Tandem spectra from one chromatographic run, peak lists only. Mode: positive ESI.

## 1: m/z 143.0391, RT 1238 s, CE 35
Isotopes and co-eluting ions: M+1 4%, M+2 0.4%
++++ [above 70% of base peak]: m/z 120.0236
+++ [30-70%]: m/z 143.0393
++ [10-30%]: m/z 97.0079
+ [below 10%]: m/z 102.0130

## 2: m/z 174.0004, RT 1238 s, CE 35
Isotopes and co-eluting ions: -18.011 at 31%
++++ [above 70% of base peak]: m/z 174.0009
++ [10-30%]: m/z 85.6056, 138.1856, 80.5515, 62.7690, 51.3869, 63.1271

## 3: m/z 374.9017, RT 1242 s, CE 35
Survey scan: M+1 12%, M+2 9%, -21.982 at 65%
++++ [above 70% of base peak]: m/z 338.8804
+++ [30-70%]: m/z 108.1394, 76.0246, 67.9958

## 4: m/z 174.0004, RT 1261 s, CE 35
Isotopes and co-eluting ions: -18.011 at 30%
++++ [above 70% of base peak]: m/z 174.0007
++ [10-30%]: m/z 156.9865, 134.8305, 135.0684, 83.0413

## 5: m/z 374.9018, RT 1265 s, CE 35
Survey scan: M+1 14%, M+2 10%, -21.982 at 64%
++++ [above 70% of base peak]: m/z 338.8847, 91.2360, 225.8772, 276.0089, 109.5576, 128.2892
+++ [30-70%]: m/z 84.7688, 63.1709

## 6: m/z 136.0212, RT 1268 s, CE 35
++++ [above 70% of base peak]: m/z 136.0214
+ [below 10%]: m/z 91.0544, 93.4293, 99.2643, 78.6226

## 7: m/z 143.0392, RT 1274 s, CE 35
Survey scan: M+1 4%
++++ [above 70% of base peak]: m/z 120.0236
+++ [30-70%]: m/z 143.0393
++ [10-30%]: m/z 97.0079
+ [below 10%]: m/z 102.0131

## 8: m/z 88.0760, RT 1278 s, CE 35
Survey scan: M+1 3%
++++ [above 70% of base peak]: m/z 88.0760
++ [10-30%]: m/z 70.0657

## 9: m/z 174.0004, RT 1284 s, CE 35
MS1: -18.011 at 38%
++++ [above 70% of base peak]: m/z 174.0010
++ [10-30%]: m/z 152.9543, 63.9159, 70.9635

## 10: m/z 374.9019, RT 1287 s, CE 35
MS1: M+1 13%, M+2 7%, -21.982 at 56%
++++ [above 70% of base peak]: m/z 338.8812
+++ [30-70%]: m/z 93.5739, 72.2174, 72.8696, 54.5002

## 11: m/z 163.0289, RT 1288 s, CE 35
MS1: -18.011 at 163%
++++ [above 70% of base peak]: m/z 163.0292
+++ [30-70%]: m/z 140.0133, 145.0184, 120.0235, 97.0080, 119.0399

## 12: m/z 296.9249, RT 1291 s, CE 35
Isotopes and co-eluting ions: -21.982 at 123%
++++ [above 70% of base peak]: m/z 278.9148
+++ [30-70%]: m/z 296.9238
++ [10-30%]: m/z 239.6775, 64.7525, 64.5831, 141.8119, 206.3872, 104.3957, 112.3475, 71.3107

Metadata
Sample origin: Mus musculus
Mass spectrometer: Thermo Q Exactive Orbitrap
Study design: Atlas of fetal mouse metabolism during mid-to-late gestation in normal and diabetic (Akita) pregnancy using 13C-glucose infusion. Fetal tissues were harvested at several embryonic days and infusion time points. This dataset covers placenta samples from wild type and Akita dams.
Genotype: Akita (diabetic dam)
Material: placenta
Method: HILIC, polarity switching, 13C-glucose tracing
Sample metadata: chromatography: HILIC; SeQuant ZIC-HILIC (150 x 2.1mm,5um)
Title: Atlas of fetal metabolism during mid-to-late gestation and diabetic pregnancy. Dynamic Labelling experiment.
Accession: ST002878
